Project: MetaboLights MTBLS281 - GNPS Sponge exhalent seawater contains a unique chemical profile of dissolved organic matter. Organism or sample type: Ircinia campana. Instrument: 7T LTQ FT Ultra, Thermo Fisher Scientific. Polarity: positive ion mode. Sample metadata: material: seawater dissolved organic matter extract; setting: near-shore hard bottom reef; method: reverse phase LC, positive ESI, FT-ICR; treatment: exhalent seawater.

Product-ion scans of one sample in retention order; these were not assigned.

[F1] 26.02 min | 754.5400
#MZ	height
695.422	100
571.349	27
736.514	11
710.047	7
550.528	7
640.190	5
458.409	5
737.342	4
455.370	4
686.380	3
417.292	3
656.341	3
709.327	3

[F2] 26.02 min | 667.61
#MZ	height
649.136	100
623.288	68
650.175	54
631.223	49
507.366	34
343.213	31
378.811	29
456.015	27
629.017	24
477.285	23
401.262	21
607.171	20
553.229	18
624.265	18
466.173	16
587.410	16
468.956	14
639.292	14
530.884	14
537.827	13
482.393	13
495.473	12
505.304	12
599.075	12
419.174	12
547.889	11
637.816	11
605.503	11

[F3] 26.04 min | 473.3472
#MZ	height
413.241	100
431.258	90
455.153	57
430.749	32
429.158	31
456.297	30
430.187	15
437.123	13
391.260	8
345.254	8
414.089	7
428.128	7
333.110	7
427.001	7
405.237	6
261.221	6
292.156	5
411.192	5
402.283	5
438.075	5
376.258	5
299.079	4
454.440	4
327.396	4
399.141	4
417.221	4
368.995	4
343.276	4

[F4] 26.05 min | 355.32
#MZ	height
314.193	100
313.261	94
337.093	53
332.128	39
338.121	26
331.129	22
299.060	15
327.152	12
295.217	11
296.248	9
310.153	8
312.152	8
308.997	7
339.195	7
311.122	7
244.064	6
239.160	5
328.112	5
319.191	5
300.230	4
267.258	4
236.976	4
219.028	4
129.005	3
297.198	3
323.044	3
248.179	3
293.098	3

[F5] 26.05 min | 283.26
#MZ	height
265.141	100
266.211	43
237.126	30
241.102	29
268.133	18
225.091	16
224.039	15
246.965	14
223.167	13
255.197	13
242.264	12
238.131	11
251.251	9
256.059	9
239.103	8
149.123	8
267.018	8
213.162	8
209.090	7
134.915	7
157.123	6
269.089	6
204.070	6
179.139	6
94.938	6
262.844	6
226.238	6
227.213	5

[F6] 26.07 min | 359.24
#MZ	height
359.238	100
341.121	67
342.258	31
331.078	26
313.080	16
332.242	11
314.118	11
316.270	10
315.193	9
300.150	9
327.219	8
317.114	7
344.135	7
301.980	6
298.187	6
270.999	5
277.278	4
340.182	4
200.168	4
263.327	4
257.182	4
281.161	4
248.057	4
280.271	4
216.136	4
244.119	4
233.115	4
262.102	4

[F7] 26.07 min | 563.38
#MZ	height
563.388	100
545.193	16
535.184	7
505.158	5
527.277	5
447.211	5
522.145	4
519.396	4
546.120	4
217.129	3
388.218	3
544.548	3
300.986	3
521.414	3
351.186	3
488.279	3
389.303	2
335.305	2
400.272	2
502.490	2
295.170	2
387.134	2
417.189	2
518.548	2
473.302	2
437.421	2
393.071	2
436.311	2

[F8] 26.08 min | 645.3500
#MZ	height
601.278	100
627.134	96
627.830	57
609.166	42
411.103	38
604.231	32
517.367	30
481.043	29
360.139	27
211.153	24
617.093	23
325.871	22
571.106	22
566.797	21
614.116	19
547.215	19
385.048	19
531.418	19
569.391	18
585.432	18
533.315	18
251.071	18
515.714	17
518.079	16
577.205	16
573.145	16
599.300	15
521.138	14

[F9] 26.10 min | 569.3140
#MZ	height
551.195	100
525.488	48
538.120	36
552.297	34
326.882	33
542.269	30
501.354	30
526.314	24
523.098	23
500.108	22
510.517	22
495.142	22
264.910	21
524.317	20
398.208	20
393.358	20
457.246	19
479.287	19
441.274	17
370.273	17
367.370	16
521.508	16
402.214	15
251.195	15
470.191	15
336.805	14
397.234	14
482.322	14

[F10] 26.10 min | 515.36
#MZ	height
497.163	100
498.183	49
471.267	38
287.297	23
457.204	19
479.475	14
468.977	11
401.205	11
453.242	9
260.102	9
488.198	9
320.230	8
483.054	8
437.307	8
433.153	8
455.051	7
429.180	7
383.455	7
487.122	6
480.454	6
458.130	6
469.950	6
443.220	6
456.224	6
369.307	6
365.204	6
321.181	6
428.344	5

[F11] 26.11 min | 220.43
#MZ	height
203.117	100
202.132	81
204.183	46
178.141	34
176.126	26
192.094	25
178.969	19
150.035	19
177.018	16
191.096	16
162.093	16
160.952	15
174.004	15
164.008	13
204.982	13
175.091	12
187.115	10
136.016	10
193.179	9
165.108	9
151.012	8
148.143	8
137.064	7
160.041	6
133.910	6
190.139	5
146.078	5
135.059	5

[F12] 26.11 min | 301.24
#MZ	height
259.023	100
283.120	66
241.072	49
284.158	30
242.138	19
273.927	17
255.218	16
227.040	13
258.134	12
256.243	11
257.143	10
188.157	9
228.096	8
273.095	7
245.064	7
203.125	7
229.163	6
201.133	5
190.798	5
287.282	5
243.002	5
233.062	5
286.022	5
260.210	5
281.967	5
240.168	4
219.082	4
199.178	4

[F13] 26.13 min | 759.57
#MZ	height
741.292	100
701.376	60
713.097	27
695.365	24
742.038	24
715.252	22
723.165	21
719.410	19
639.566	18
759.562	17
714.207	16
391.004	16
470.351	16
690.535	15
630.334	14
417.110	14
705.363	13
405.099	13
716.262	13
505.515	13
440.052	12
687.096	10
638.794	10
481.176	10
548.182	10
597.138	10
365.088	10
544.904	9

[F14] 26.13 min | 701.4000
#MZ	height
683.360	100
665.125	71
498.114	36
328.927	34
669.645	31
353.254	30
423.112	29
558.360	26
673.243	25
563.202	24
655.361	20
657.320	19
357.267	18
569.399	18
639.129	17
317.147	15
267.093	14
621.912	14
599.395	14
563.997	14
241.932	14
630.034	13
663.534	13
641.802	13
598.487	12
575.097	11
363.924	10
659.536	10

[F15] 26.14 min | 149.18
#MZ	height
107.919	100
121.047	76
131.073	38
80.890	35
132.978	31
106.866	23
132.054	22
105.046	15
117.121	6
147.128	5

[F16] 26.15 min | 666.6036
#MZ	height
649.187	100
622.677	83
607.316	58
648.232	41
621.270	38
541.194	37
609.133	31
410.961	28
623.349	27
585.533	26
484.198	26
342.250	24
545.583	24
639.223	23
608.021	23
620.127	21
624.274	20
520.159	20
566.898	19
392.164	17
593.441	17
578.996	17
638.321	16
547.226	16
563.411	15
469.127	15
579.551	14
621.922	14

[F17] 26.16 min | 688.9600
#MZ	height
671.315	100
670.233	65
652.284	55
644.485	53
626.230	31
516.632	30
331.287	29
447.149	26
515.180	26
569.102	26
641.794	25
454.474	23
376.881	23
455.363	22
457.194	22
591.200	21
607.475	20
645.335	20
391.405	20
660.207	19
600.469	18
405.383	18
577.651	18
558.258	18
656.246	17
487.378	17
388.348	17
400.116	17

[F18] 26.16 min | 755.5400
#MZ	height
696.323	100
695.322	40
709.262	28
577.069	21
572.452	18
686.921	15
467.022	14
499.429	14
737.448	14
711.760	13
455.446	11
635.223	9
375.088	9
570.181	9
727.476	8
615.237	8
672.437	7
443.236	7
653.412	7
321.176	7
594.477	6
536.911	6
421.228	6
617.245	6
670.505	6
623.349	6
677.740	5
526.780	5

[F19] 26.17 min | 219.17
#MZ	height
203.096	100
201.033	31
202.128	23
189.117	18
190.973	16
174.179	14
175.048	11
178.159	8
147.047	8
159.098	7
149.179	6
175.958	6
192.147	5
162.136	5
159.953	4
186.914	4
164.209	4
134.861	3
119.005	3

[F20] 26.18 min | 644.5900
#MZ	height
627.240	100
626.171	81
601.180	38
600.249	35
598.962	35
598.298	26
382.787	26
442.428	21
617.117	20
561.357	19
367.095	18
570.976	18
607.931	17
616.460	17
586.706	15
355.225	14
524.204	14
609.214	13
468.197	13
338.081	12
599.494	12
484.903	11
577.296	10
458.397	10
365.321	10
435.195	10
484.120	9
590.488	9

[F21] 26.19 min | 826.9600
#MZ	height
808.680	100
782.474	42
783.348	36
335.196	33
781.324	30
316.155	29
809.309	29
479.089	28
754.477	28
667.455	26
524.956	24
493.402	24
706.638	23
510.098	21
436.341	21
530.494	19
677.071	19
476.136	17
539.242	17
466.976	16
682.438	16
721.069	15
665.552	14
598.892	14
427.228	14
767.001	14
471.088	14
460.325	14

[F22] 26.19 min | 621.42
#MZ	height
563.303	100
603.128	65
578.130	37
552.982	36
491.537	31
604.429	30
499.122	22
461.195	20
501.033	20
460.254	19
525.862	19
387.251	18
458.298	18
503.143	17
389.212	17
599.665	16
575.206	16
539.303	15
290.260	13
517.908	13
273.047	13
560.234	13
447.058	13
311.170	13
357.233	12
593.276	12
361.060	12
419.375	12

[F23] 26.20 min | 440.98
#MZ	height
423.222	100
422.215	66
396.234	35
413.163	32
395.138	30
394.208	20
397.255	16
408.229	15
380.780	14
424.117	14
313.114	13
382.020	13
405.409	13
312.126	12
412.120	11
285.159	11
379.302	10
404.312	10
215.058	10
303.209	10
337.284	9
309.142	7
335.280	7
377.166	7
398.151	6
295.108	6
370.182	6
291.116	6

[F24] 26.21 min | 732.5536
#MZ	height
714.123	100
476.242	42
715.302	34
664.767	29
619.568	29
384.245	28
704.434	27
480.924	25
428.310	24
429.515	23
420.866	22
255.724	21
671.091	20
697.481	18
686.391	18
676.289	17
319.269	17
530.886	17
714.799	17
347.404	17
500.167	16
590.202	16
616.211	16
410.038	15
562.409	15
517.056	15
687.839	14
627.037	14

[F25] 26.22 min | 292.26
#MZ	height
219.206	100
274.135	33
275.222	15
247.105	9
265.104	8
264.078	8
247.993	7
233.067	6
246.236	6
234.212	5
250.155	5
216.143	4
222.196	3
278.303	3

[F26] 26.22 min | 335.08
#MZ	height
317.047	100
316.205	41
289.123	24
291.022	20
307.166	20
276.106	18
288.063	16
290.112	15
274.028	12
306.180	12
273.127	10
261.141	10
272.044	10
277.078	9
299.160	9
303.123	8
318.258	8
248.310	8
298.115	7
292.153	7
308.053	6
249.213	6
302.200	6
293.085	6
252.059	6
265.218	6
262.065	6
219.064	6

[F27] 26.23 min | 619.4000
#MZ	height
601.348	100
602.253	53
573.381	43
575.340	37
460.256	27
574.023	23
559.287	21
379.818	19
576.989	19
583.191	18
453.195	17
589.063	16
352.219	16
360.036	16
467.379	15
560.767	15
307.914	13
551.244	12
547.623	12
484.862	12
545.519	12
483.162	11
503.147	11
448.260	11
531.495	10
479.229	10
459.360	10
491.503	10

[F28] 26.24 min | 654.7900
#MZ	height
636.169	100
637.079	87
610.376	65
611.306	38
608.347	28
573.030	27
571.125	25
619.032	20
526.273	20
509.100	20
525.396	19
529.330	19
481.558	17
311.315	16
626.599	16
496.232	16
553.232	15
623.009	15
576.081	14
426.431	14
590.956	13
452.717	12
428.485	12
450.989	11
486.032	11
468.220	11
429.057	11
594.316	11

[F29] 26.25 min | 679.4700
#MZ	height
661.188	100
636.229	55
651.051	43
273.090	41
642.972	41
579.301	38
662.084	37
635.364	37
505.290	34
620.416	33
633.624	31
621.680	27
643.600	26
581.493	23
594.563	23
359.204	22
634.216	22
433.424	22
607.081	21
394.097	21
638.243	21
535.629	19
340.978	19
351.233	19
515.077	19
495.281	18
538.166	18
489.417	18

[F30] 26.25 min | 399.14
#MZ	height
381.173	100
380.292	49
355.159	32
353.131	30
382.132	22
354.128	17
343.395	14
371.069	13
358.127	13
370.342	11
363.217	11
339.163	10
327.103	10
337.072	10
322.218	10
274.996	9
341.232	9
265.271	9
297.145	8
367.131	8
286.961	8
356.302	8
338.125	7
286.238	7
329.148	7
254.194	7
279.291	7
224.058	7
